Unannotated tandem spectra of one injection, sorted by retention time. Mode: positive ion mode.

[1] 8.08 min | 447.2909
(129.0206 0.21) (180.9572 0.22) (184.0709 0.20) (191.0651 0.24) (192.0706 0.21) (223.0875 0.21) (224.9881 0.22) (253.1432 0.26) (277.1688 0.21) (315.1766 0.26) (331.8866 0.20) (333.2732 0.22) (349.1919 0.22) (390.3065 0.23) (445.2421 0.35) (445.2827 0.25) (445.3254 0.79) (447.2885 1.00)

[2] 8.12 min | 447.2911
(111.0456 0.26) (135.0023 0.24) (137.0939 0.25) (167.0065 0.23) (168.0395 0.24) (183.0648 0.25) (265.0730 0.23) (277.1452 0.26) (313.2127 0.22) (348.3004 0.24) (366.1552 0.25) (385.3019 0.27) (387.2841 0.24) (389.3083 0.27) (401.2939 0.24) (404.1777 0.32) (445.3284 0.32) (447.2923 1.00)

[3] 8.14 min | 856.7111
(157.1736 0.17) (184.0703 1.00) (185.0687 0.13) (235.0916 0.14) (235.1371 0.13) (235.2469 0.17) (253.1623 0.15) (262.0265 0.14) (333.2006 0.13) (335.2200 0.13) (436.8108 0.13) (491.3387 0.13) (503.3674 0.15) (525.9560 0.13) (687.4857 0.13) (745.0071 0.14) (854.4744 0.14) (856.7073 0.31)

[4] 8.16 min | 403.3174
(93.0697 0.28) (99.0399 0.24) (117.0669 0.27) (134.0306 0.27) (164.0847 0.20) (173.9552 0.28) (184.0762 0.33) (219.1423 0.32) (279.2069 0.21) (284.1474 0.26) (290.9276 0.23) (293.1380 0.21) (331.1921 0.26) (347.1343 0.24) (388.2526 0.26) (401.2584 0.35) (401.2966 0.48) (403.3165 1.00)

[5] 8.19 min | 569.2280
(119.8352 0.27) (121.0650 0.27) (123.0793 0.31) (130.1534 0.26) (139.0914 0.25) (166.0948 0.26) (177.1752 0.27) (214.9405 0.26) (237.1188 0.34) (261.1893 0.32) (355.3555 0.27) (426.7155 0.26) (466.3025 0.27) (476.1358 0.26) (495.3171 0.36) (542.6694 0.26) (546.8223 0.27) (569.2270 1.00)

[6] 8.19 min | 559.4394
(76.0800 0.37) (130.0104 0.31) (178.1302 0.32) (195.1389 0.34) (197.1319 0.32) (205.1396 0.49) (256.2624 0.99) (257.2653 0.59) (297.2865 0.32) (319.1932 0.31) (342.8571 0.34) (444.6743 0.41) (447.3308 0.33) (491.0605 0.40) (556.2673 0.44) (557.3762 0.91) (557.4249 0.76) (559.4346 1.00)

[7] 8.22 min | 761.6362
(76.1045 0.11) (184.0712 0.21) (226.9515 0.13) (352.9222 0.13) (365.1293 0.11) (374.4180 0.11) (375.1732 0.21) (376.3147 1.00) (377.1922 0.12) (377.3215 0.40) (378.3193 0.11) (379.2419 0.12) (381.3746 0.11) (505.2462 0.12) (533.1943 0.11) (560.8572 0.11) (692.3077 0.12) (723.3198 0.12)

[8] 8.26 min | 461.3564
(135.1136 0.48) (137.0895 0.44) (163.1176 0.50) (203.0300 0.46) (229.1330 0.54) (237.1098 0.43) (275.1249 0.43) (277.1689 0.54) (294.1755 0.47) (347.9547 0.53) (371.1621 0.44) (373.2472 0.47) (387.2379 0.45) (401.3106 0.70) (403.2250 0.44) (426.2432 0.47) (459.3400 1.00) (461.3549 0.95)

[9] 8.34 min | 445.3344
(131.0729 0.84) (174.0059 0.71) (209.1192 0.78) (249.9025 0.84) (250.1826 0.71) (265.1522 0.74) (267.1654 0.75) (277.1434 0.71) (297.0888 0.81) (317.1491 0.75) (323.2052 0.83) (329.2391 0.75) (357.2092 0.75) (387.3293 0.71) (392.2412 0.72) (401.3080 0.78) (443.2757 0.91) (443.3148 1.00)

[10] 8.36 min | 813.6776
(75.0041 0.11) (124.9924 0.12) (183.9442 0.12) (184.0717 1.00) (185.0756 0.10) (207.9976 0.13) (226.9533 0.10) (236.1700 0.12) (274.0861 0.20) (283.1589 0.10) (387.2068 0.11) (453.2061 0.12) (481.2095 0.12) (517.2244 0.11) (595.8316 0.11) (668.0505 0.10) (692.4476 0.11) (698.5363 0.11)

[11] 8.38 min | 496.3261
(123.0374 0.32) (125.1370 0.28) (161.0321 0.30) (166.9141 0.25) (175.1123 0.34) (248.1709 0.30) (251.0828 0.29) (251.1617 0.27) (294.1447 0.32) (301.2048 0.26) (381.2900 0.41) (411.2332 0.32) (425.3296 0.41) (437.1644 0.27) (447.3311 0.27) (457.3286 0.30) (494.5335 0.84) (496.3266 1.00)

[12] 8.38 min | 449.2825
(111.0856 0.48) (134.0422 0.47) (140.0838 0.46) (147.0751 0.38) (152.0779 0.40) (231.1075 0.38) (237.8458 0.38) (239.1245 0.38) (239.1891 0.42) (279.1938 0.38) (331.2634 0.42) (363.2405 0.38) (379.2774 0.38) (389.2078 0.38) (423.1668 0.37) (447.2847 1.00) (447.3500 0.66) (447.7816 0.37)

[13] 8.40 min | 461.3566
(167.0247 0.26) (196.1524 0.24) (203.0072 0.24) (209.1040 0.24) (223.1053 0.24) (249.0998 0.46) (250.1438 0.26) (250.1721 0.24) (252.2068 0.26) (267.0863 0.29) (277.1754 0.24) (285.1314 0.27) (334.7392 0.24) (340.1796 0.24) (373.3239 0.26) (403.7383 0.27) (459.2731 0.74) (459.3433 1.00)

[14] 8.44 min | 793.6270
(178.1194 0.06) (184.0769 0.08) (206.1505 0.08) (220.1652 0.23) (221.1728 1.00) (222.1776 0.25) (236.1600 0.35) (249.1690 0.08) (250.1759 0.84) (251.1833 0.06) (266.1734 0.40) (267.1715 0.06) (294.1739 0.09) (319.2188 0.05) (362.3009 0.19) (406.2967 0.14) (408.3066 0.22) (409.3171 0.08)

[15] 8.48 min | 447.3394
(91.0518 0.35) (149.0066 0.66) (151.0813 0.35) (221.1712 0.35) (225.0670 0.35) (237.1354 0.47) (316.2534 0.36) (317.1318 0.37) (331.2071 0.48) (333.2859 0.35) (359.2514 0.55) (359.2853 0.49) (368.4502 0.35) (389.2374 0.50) (405.2535 0.35) (445.1787 0.43) (445.2563 0.54) (445.3336 1.00)

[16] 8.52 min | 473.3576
(123.0400 0.35) (126.0921 0.38) (163.1485 0.33) (175.0839 0.32) (178.1229 0.40) (193.0738 0.32) (216.0808 0.33) (249.1648 0.32) (251.0930 0.34) (292.8907 0.39) (305.1008 0.54) (321.1669 0.34) (333.2743 0.32) (357.1187 0.38) (381.2775 0.33) (407.1782 0.32) (413.2921 0.33) (473.3616 1.00)

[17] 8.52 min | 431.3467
(130.9977 0.26) (131.1663 0.27) (158.9657 0.32) (161.0200 0.30) (162.9401 0.26) (280.0733 0.25) (285.1894 0.33) (292.1929 0.28) (301.1781 0.28) (321.0884 0.27) (371.2360 0.29) (373.1944 0.43) (375.2465 0.42) (375.3289 0.43) (389.1880 0.30) (429.2373 0.26) (429.3164 0.26) (431.3529 1.00)

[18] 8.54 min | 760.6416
(124.0332 0.06) (180.7970 0.08) (184.0711 0.18) (221.1693 0.09) (236.1629 0.09) (250.1753 0.13) (360.1866 0.06) (374.2060 0.06) (374.3159 0.09) (375.2540 0.16) (375.3219 1.00) (375.4082 0.06) (376.3325 0.08) (377.1948 0.07) (377.2624 0.16) (380.1587 0.06) (408.3123 0.08) (616.9213 0.07)

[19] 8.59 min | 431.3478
(131.0704 0.51) (139.9829 0.51) (165.1219 0.52) (190.7795 0.54) (191.1371 0.52) (198.0333 0.51) (240.1541 0.55) (264.9249 0.55) (277.1761 0.51) (303.1256 0.48) (303.1892 0.89) (311.1024 0.49) (319.1864 0.47) (373.2440 0.47) (375.1768 0.55) (429.1995 0.61) (429.2706 0.53) (431.3511 1.00)

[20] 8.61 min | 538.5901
(149.0061 0.04) (167.0301 0.04) (211.0962 0.04) (228.2303 0.04) (253.1120 0.04) (253.1437 0.08) (266.0144 0.04) (282.3136 0.20) (286.3059 0.06) (300.9704 0.04) (342.2337 0.04) (373.7245 0.04) (413.3172 0.04) (481.2754 0.05) (490.3650 0.05) (520.5782 0.14) (536.8489 0.05) (538.5910 1.00)

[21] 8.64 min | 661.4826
(117.0911 0.36) (124.1175 0.33) (133.1133 0.32) (144.0770 0.38) (195.0730 0.42) (264.1936 0.33) (270.0946 0.34) (306.2771 0.41) (307.1275 0.31) (381.3051 0.46) (391.7169 0.31) (495.2809 0.46) (551.3250 0.93) (604.3850 0.32) (658.4598 0.64) (658.5282 0.32) (659.3757 0.46) (661.4885 1.00)

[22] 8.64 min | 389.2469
(125.0920 0.25) (127.0729 0.20) (143.0848 0.20) (149.0233 0.21) (153.0855 0.25) (175.0760 0.19) (193.0824 0.22) (232.0896 0.23) (235.0646 0.26) (323.2247 0.24) (331.2717 0.33) (333.2017 0.22) (341.1983 0.20) (343.2271 0.21) (347.2210 0.20) (358.2141 0.20) (387.2457 0.34) (389.2422 1.00)

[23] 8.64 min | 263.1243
(103.0232 0.52) (114.9793 0.35) (127.1649 0.40) (128.9465 0.30) (131.0003 1.00) (131.9973 0.37) (134.9890 0.43) (148.9917 0.51) (160.9316 0.22) (161.1059 0.26) (165.0122 0.10) (173.0488 0.19) (182.0438 0.27) (236.1124 0.43) (237.1105 0.28)

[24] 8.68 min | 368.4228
(97.1006 0.14) (112.9922 0.12) (121.0586 0.14) (130.1603 0.20) (133.0876 0.17) (135.0765 0.12) (135.1182 0.16) (137.0522 0.15) (153.0514 0.14) (161.1282 0.12) (165.0884 0.12) (165.1677 0.18) (184.8928 0.12) (256.2663 0.12) (279.1878 0.13) (309.2161 0.12) (317.2367 0.15) (368.4236 1.00)

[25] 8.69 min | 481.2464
(111.1150 0.43) (137.0918 0.54) (137.1291 0.47) (140.1593 0.44) (207.0685 0.49) (213.0802 0.47) (217.1524 0.44) (224.9047 0.49) (239.2046 0.44) (240.2832 0.45) (256.2690 0.51) (349.2740 0.50) (373.8126 0.48) (417.3120 0.47) (428.3168 0.45) (478.3685 0.64) (479.2842 0.62) (481.2467 1.00)

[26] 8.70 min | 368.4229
(101.0621 0.11) (123.1147 0.10) (124.0129 0.13) (127.1107 0.13) (145.0960 0.13) (159.0807 0.12) (167.0647 0.10) (187.0669 0.11) (191.1064 0.14) (197.0538 0.15) (205.1454 0.12) (246.2182 0.10) (256.2562 0.11) (268.2586 0.11) (269.0970 0.11) (335.1727 0.11) (343.0895 0.11) (368.4218 1.00)

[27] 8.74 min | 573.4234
(123.0836 0.77) (133.0782 0.61) (216.9188 0.60) (219.1333 0.64) (237.1332 0.66) (292.2359 0.60) (300.8971 0.64) (301.0352 0.66) (301.2182 0.62) (363.1414 0.60) (384.1962 0.61) (410.8676 0.60) (426.3206 0.64) (509.2426 0.68) (570.3916 0.69) (571.3339 0.65) (571.3809 1.00) (571.4306 0.86)

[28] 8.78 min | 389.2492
(123.0395 0.17) (123.0793 0.41) (124.1170 0.17) (130.9983 0.17) (140.9850 0.18) (149.0203 0.17) (177.0851 0.19) (183.0945 0.18) (203.0979 0.17) (210.8892 0.20) (255.1547 0.19) (257.1488 0.30) (278.1437 0.20) (303.1455 0.17) (309.2262 0.25) (331.2559 0.22) (387.1043 0.17) (389.2459 1.00)

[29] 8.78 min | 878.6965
(115.0770 0.37) (158.9676 0.42) (184.0712 1.00) (215.1272 0.30) (226.9492 0.28) (251.0889 0.31) (352.1846 0.31) (361.2212 0.30) (389.3278 0.37) (407.3333 0.28) (410.4743 0.32) (471.2969 0.34) (524.5870 0.27) (549.4410 0.28) (559.1830 0.28) (817.5840 0.33) (817.6310 0.35) (878.7012 0.82)

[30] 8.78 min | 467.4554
(80.0663 0.20) (121.0989 0.32) (129.1087 0.23) (151.0413 0.22) (151.0731 0.20) (154.1563 0.20) (163.1427 0.20) (179.0710 0.19) (211.1291 0.20) (240.2659 0.25) (242.2765 0.30) (406.4418 0.24) (449.4436 1.00) (450.4153 0.23) (450.4333 0.20) (450.4433 0.25) (451.4272 0.30) (451.4428 0.28)

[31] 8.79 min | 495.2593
(121.0674 0.79) (141.0893 0.76) (153.0564 0.74) (163.1125 0.74) (163.1405 0.68) (175.1283 0.69) (236.1639 1.00) (259.1832 0.74) (291.0842 0.72) (293.2138 0.74) (295.1562 0.69) (308.1287 0.71) (315.1805 0.72) (315.7108 0.72) (436.3163 0.94) (467.8216 0.74) (473.5386 0.87) (492.4177 0.69)

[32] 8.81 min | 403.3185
(104.1147 0.32) (111.0794 0.40) (114.0908 0.33) (123.1082 0.34) (153.0466 0.29) (184.0726 0.27) (191.0736 0.34) (205.0829 0.29) (208.1440 0.40) (231.0956 0.31) (258.1556 0.32) (263.1244 0.40) (324.2410 0.36) (331.2492 0.32) (360.2238 0.29) (361.1878 0.40) (401.2472 0.37) (403.3159 1.00)

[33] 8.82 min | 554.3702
(123.0820 0.25) (143.1062 0.20) (144.0758 0.28) (169.1955 0.22) (171.1037 0.20) (215.1164 0.22) (221.1512 0.23) (226.9524 0.35) (282.1390 0.23) (288.9258 0.20) (323.2140 0.21) (361.2605 0.23) (487.3690 0.23) (499.4115 0.23) (529.7760 0.23) (551.3588 0.52) (552.3516 0.30) (554.3693 1.00)

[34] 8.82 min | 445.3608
(123.0422 0.28) (161.1286 0.28) (179.0379 0.25) (183.1330 0.24) (207.0977 0.30) (230.9328 0.33) (235.1348 0.28) (247.1600 0.29) (299.1471 0.27) (304.7012 0.34) (305.2156 0.28) (310.1728 0.29) (345.1768 0.33) (389.3201 0.27) (443.2464 0.31) (443.3044 0.49) (443.3441 0.90) (445.3633 1.00)

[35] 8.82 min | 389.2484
(130.9999 0.13) (149.0233 0.29) (180.1101 0.13) (193.0849 0.13) (221.1098 0.12) (235.1286 0.14) (239.1191 0.14) (251.0710 0.16) (318.1706 0.11) (329.2064 0.12) (331.1863 0.13) (335.2357 0.12) (353.0195 0.12) (372.2107 0.16) (373.2221 0.21) (387.1607 0.17) (387.2245 0.28) (389.2491 1.00)

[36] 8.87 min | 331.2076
(121.0979 0.27) (123.0926 0.23) (123.1456 0.11) (124.0462 0.23) (182.0405 0.10) (213.0423 0.23) (217.1992 0.29) (218.1330 0.08) (248.0612 0.23) (249.2538 0.15) (259.1445 0.22) (268.2586 0.18) (273.1575 0.21) (329.1837 0.23) (331.2041 1.00)

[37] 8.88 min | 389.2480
(96.0853 0.19) (107.9613 0.17) (123.0374 0.20) (136.0730 0.16) (165.0500 0.16) (165.1318 0.17) (248.0988 0.15) (303.1977 0.19) (303.2324 0.15) (311.1544 0.21) (312.2332 0.19) (326.2472 0.17) (331.2137 0.17) (335.1763 0.16) (343.2776 0.16) (365.9959 0.16) (387.2263 0.21) (389.2518 1.00)

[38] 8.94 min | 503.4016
(151.0807 0.18) (166.0617 0.16) (167.0943 0.18) (169.1149 0.16) (275.1350 0.17) (322.8591 0.33) (324.8613 0.20) (334.1717 0.17) (345.2721 0.16) (405.2518 0.16) (415.3923 0.32) (416.3492 0.16) (442.4198 0.17) (485.3880 0.18) (501.2884 0.24) (501.3328 0.18) (501.3832 0.57) (503.3974 1.00)

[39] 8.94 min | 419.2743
(135.1321 0.53) (149.0154 0.51) (207.0944 0.53) (209.0697 0.53) (239.1124 0.55) (247.1563 0.52) (249.1940 0.55) (253.1084 0.61) (255.1488 0.61) (265.1255 0.54) (301.1671 0.57) (333.3208 0.65) (359.1954 0.59) (359.2197 0.77) (361.1991 0.54) (416.3451 0.53) (417.2673 1.00) (417.3027 0.80)

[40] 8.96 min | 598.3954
(57.0254 0.08) (112.0610 0.07) (133.0829 0.07) (145.0743 0.07) (155.1018 0.07) (157.1061 0.07) (188.1002 0.12) (210.1120 0.08) (226.9507 0.10) (298.1725 0.10) (313.1938 0.07) (359.2775 0.07) (544.3165 0.07) (595.3160 0.13) (595.3680 0.07) (595.4026 0.08) (596.4284 0.09) (598.3962 1.00)

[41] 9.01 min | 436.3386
(121.1024 0.79) (123.0385 0.96) (123.1104 0.86) (149.0983 0.79) (233.1113 0.80) (243.2914 0.80) (257.1141 0.79) (263.1652 1.00) (278.2052 0.87) (279.1940 0.80) (290.2115 0.79) (362.2741 0.82) (374.3055 0.84) (375.2225 0.86) (376.2642 0.93) (392.2636 0.86) (408.9221 0.79) (433.2203 0.91)

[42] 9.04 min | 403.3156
(97.0653 0.56) (115.0387 0.49) (119.0848 0.53) (160.1142 0.47) (175.0728 0.47) (201.1259 0.47) (219.0913 0.62) (249.1031 0.48) (264.2704 0.75) (293.1347 0.64) (317.1480 0.49) (323.2345 0.53) (330.2065 0.47) (331.1975 0.81) (336.1464 0.62) (360.2501 0.48) (385.2039 1.00) (400.2746 0.55)

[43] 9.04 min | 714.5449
(184.0677 0.17) (291.1349 0.20) (295.2245 0.21) (321.2195 0.19) (323.1594 0.19) (323.1844 0.23) (396.2748 0.22) (402.2082 0.17) (417.3770 0.17) (420.8609 0.17) (423.1014 0.19) (445.2729 0.19) (447.2986 0.21) (450.4390 0.23) (486.3706 0.19) (585.3306 0.19) (629.4606 0.21) (714.5472 1.00)

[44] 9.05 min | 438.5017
(109.0996 0.03) (128.9553 0.03) (136.0706 0.02) (165.1245 0.03) (177.0829 0.02) (178.1265 0.02) (181.0807 0.02) (183.0681 0.05) (190.0928 0.03) (198.9671 0.02) (214.2493 0.05) (242.2825 0.07) (243.2079 0.02) (280.0264 0.02) (329.2385 0.04) (406.2344 0.02) (436.3625 0.02) (438.5022 1.00)

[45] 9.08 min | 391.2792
(109.0956 0.15) (123.1148 0.15) (135.0743 0.14) (149.0220 0.48) (199.0596 0.14) (214.2382 0.13) (221.1113 0.19) (235.1007 0.15) (237.1063 0.13) (261.1061 0.15) (264.1671 0.14) (289.1282 0.13) (295.1153 0.14) (303.1715 0.13) (315.1841 0.15) (349.1664 0.14) (388.3945 0.13) (389.2460 1.00)

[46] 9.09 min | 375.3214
(123.0376 0.79) (137.1059 0.90) (171.0565 0.81) (178.0509 0.86) (182.0891 1.00) (212.1140 0.81) (235.1251 0.74) (249.1064 0.72) (261.1369 0.72) (287.8909 0.76) (289.1858 0.78) (299.1534 0.74) (301.2051 0.78) (303.1599 0.86) (317.1706 0.74) (320.2217 0.90) (331.2203 0.74) (331.2710 0.91)

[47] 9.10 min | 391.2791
(137.1268 0.09) (149.0182 0.08) (151.1442 0.12) (183.1729 0.10) (193.0730 0.09) (193.0914 0.10) (198.1086 0.09) (203.1435 0.09) (223.0906 0.09) (229.1119 0.08) (233.1059 0.08) (277.1439 0.17) (282.1382 0.08) (313.2012 0.09) (331.1817 0.15) (371.1698 0.09) (375.2069 0.10) (389.2482 1.00)

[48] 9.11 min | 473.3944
(109.0643 0.20) (149.0545 0.22) (152.9579 0.19) (153.0520 0.34) (171.0630 0.29) (185.1094 0.21) (191.1037 0.22) (204.1717 0.20) (240.9810 0.20) (306.1230 0.19) (321.2362 0.19) (338.3541 0.27) (361.1821 0.49) (365.1868 0.36) (403.2267 0.21) (440.4207 0.21) (471.3695 0.25) (473.3904 1.00)

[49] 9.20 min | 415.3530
(109.0996 0.37) (125.0902 0.32) (132.0975 0.37) (135.0372 0.32) (194.9806 0.35) (199.0509 0.34) (233.1179 0.32) (261.1058 0.34) (267.1253 0.33) (291.2265 0.32) (317.1975 0.37) (331.8577 0.44) (344.1631 0.42) (345.1719 0.38) (357.2567 0.36) (413.1650 0.34) (413.2720 0.41) (415.3520 1.00)

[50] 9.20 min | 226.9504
(109.1038 0.87) (111.0415 0.60) (111.0835 0.88) (115.0344 0.77) (118.9393 0.53) (122.1031 0.85) (139.9967 0.55) (158.9577 0.68) (163.9548 0.55) (168.9905 0.77) (184.1492 0.85) (185.1039 0.62) (186.0990 0.77) (189.1469 1.00) (196.1161 0.60) (198.1197 0.50) (207.1429 0.17) (220.1601 0.58)

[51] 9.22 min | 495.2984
(123.1207 0.07) (135.0418 0.09) (158.9803 0.08) (211.1033 0.07) (226.9439 0.10) (244.1334 0.07) (251.1239 0.07) (270.1527 0.08) (312.2192 0.07) (321.2365 0.08) (360.1065 0.07) (377.3651 0.07) (382.1942 0.07) (414.3411 0.07) (433.2325 0.08) (478.5431 0.14) (493.3022 0.10) (495.2943 1.00)

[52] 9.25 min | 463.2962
(121.0567 0.13) (124.0843 0.13) (157.0917 0.19) (181.0953 0.14) (235.0951 0.15) (251.1530 0.13) (261.1067 0.13) (295.1535 0.13) (313.2056 0.13) (319.2263 0.13) (363.1734 0.15) (373.3290 0.14) (375.2890 0.13) (389.3009 0.13) (405.1887 0.13) (461.2744 0.14) (461.3460 0.25) (463.2988 1.00)

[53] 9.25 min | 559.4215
(107.0516 0.29) (135.1139 0.25) (137.1272 0.27) (158.9621 0.25) (179.0619 0.22) (183.0980 0.22) (193.0849 0.25) (217.0357 0.21) (237.1113 0.40) (263.1432 0.24) (365.1637 0.21) (393.2271 0.22) (487.5008 0.22) (529.2264 0.24) (530.4038 0.34) (556.8392 0.29) (557.4308 1.00) (559.4291 0.80)

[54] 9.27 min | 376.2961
(111.0442 0.63) (123.0402 0.93) (124.0844 0.65) (132.9872 0.89) (159.1291 0.68) (175.0235 0.70) (198.1543 0.89) (219.2112 0.93) (237.1047 0.70) (239.1625 0.77) (277.1363 0.93) (316.2462 1.00) (317.1281 0.63) (318.2136 0.75) (319.1836 0.63) (320.2024 0.91) (359.2554 0.77) (374.3801 0.72)

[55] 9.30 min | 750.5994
(166.0927 0.15) (173.1298 0.15) (184.0735 0.26) (286.3041 0.14) (356.7235 0.15) (361.2866 0.15) (413.2654 1.00) (414.2686 0.33) (414.4026 0.16) (417.2706 0.20) (417.3016 0.19) (417.3654 0.61) (418.3700 0.17) (435.4193 0.14) (440.1125 0.15) (452.3681 0.18) (540.3597 0.14) (747.5408 0.15)

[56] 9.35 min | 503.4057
(148.1399 0.30) (163.1252 0.31) (176.0936 0.31) (320.8844 0.30) (383.1638 0.30) (405.2638 0.30) (405.3079 0.30) (416.3911 0.39) (421.2531 0.29) (443.3454 0.46) (445.3321 0.30) (445.3648 0.47) (501.2027 0.38) (501.2740 0.32) (501.3141 0.32) (501.3598 0.83) (501.3820 0.92) (503.4012 1.00)

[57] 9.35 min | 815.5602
(177.1198 0.35) (184.0715 1.00) (216.1505 0.32) (343.2668 0.28) (360.3219 0.40) (361.3260 0.30) (366.1904 0.30) (423.1917 0.32) (476.3667 0.36) (477.3141 0.30) (479.4795 0.34) (481.4204 0.40) (482.5199 0.75) (536.3413 0.30) (811.6400 0.28) (813.5380 0.27) (813.6867 0.33) (815.5638 0.36)

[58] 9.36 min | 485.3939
(174.0186 0.11) (190.0927 0.10) (226.9392 0.11) (230.2523 0.11) (239.1186 0.10) (259.1256 0.10) (277.1427 0.10) (297.1230 0.10) (374.2226 0.32) (401.2990 0.10) (425.3322 0.12) (431.3730 0.13) (434.9331 0.10) (471.2806 0.10) (482.3106 0.10) (482.5200 0.12) (483.5284 0.13) (485.3968 1.00)

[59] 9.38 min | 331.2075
(95.0852 0.13) (97.0966 0.11) (105.0692 0.18) (111.0458 0.09) (123.1147 0.16) (137.0545 0.14) (162.9828 0.13) (193.0843 0.11) (201.0468 0.09) (210.1241 0.11) (219.1218 0.12) (233.0906 0.15) (263.1327 0.10) (271.1284 0.09) (290.1204 0.12) (315.1555 0.13) (329.1905 0.08) (331.2070 1.00)

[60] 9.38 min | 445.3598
(133.1037 0.19) (158.9637 0.18) (161.1332 0.20) (186.0176 0.18) (193.0456 0.19) (229.0787 0.24) (257.0533 0.19) (274.8377 0.18) (278.1373 0.22) (297.1631 0.20) (301.2946 0.23) (331.2199 0.18) (341.1568 0.22) (343.1817 0.22) (442.2975 0.20) (443.3062 0.21) (443.3523 0.28) (445.3608 1.00)

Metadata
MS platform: maXis
Setting: coral reef ARMS plate
Material: filtrate of organisms from ARMS plate
Dataset: Indonesian Coral Reef ARMS
